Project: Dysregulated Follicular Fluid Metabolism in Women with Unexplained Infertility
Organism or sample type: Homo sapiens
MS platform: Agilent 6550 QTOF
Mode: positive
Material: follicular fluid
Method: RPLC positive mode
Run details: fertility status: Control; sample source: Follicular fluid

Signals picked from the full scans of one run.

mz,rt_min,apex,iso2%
273.010,3.57,5.5e2,-
143.071,3.61,1.1e4,-
160.073,3.61,3.7e3,-
132.888,3.61,8.5e2,-
317.117,3.61,6.0e2,-
170.057,3.65,1.6e4,-
117.056,3.65,1.3e4,-
142.063,3.65,5.8e3,-
134.059,3.65,2.3e3,-
227.128,3.65,1.3e3,-
622.021,3.65,1.0e3,-
114.965,3.65,9.5e2,-
201.158,3.65,9.0e2,-
268.002,3.65,8.9e2,-
191.937,3.65,6.5e2,-
219.013,3.73,1.7e3,-
300.142,3.73,1.2e3,-
144.042,3.73,1.1e3,-
189.030,3.73,9.5e2,-
219.062,3.73,9.1e2,-
211.048,3.73,9.1e2,-
284.124,3.73,7.6e2,-
218.056,3.73,7.2e2,-
166.047,3.77,3.6e3,-
215.134,3.77,2.1e3,-
134.068,3.77,1.3e3,-
200.070,3.77,9.8e2,-
174.113,3.77,9.8e2,-
201.000,3.77,6.3e2,-
100.036,3.77,5.8e2,-
265.150,3.81,5.0e3,-
194.091,3.81,3.8e3,-
187.045,3.81,3.2e3,-
168.048,3.81,1.2e3,-
179.030,3.81,1.2e3,-
161.069,3.81,1.1e3,-
187.002,3.81,9.0e2,-
252.138,3.81,7.0e2,-
112.074,3.84,1.4e4,-
177.099,3.84,3.7e3,-
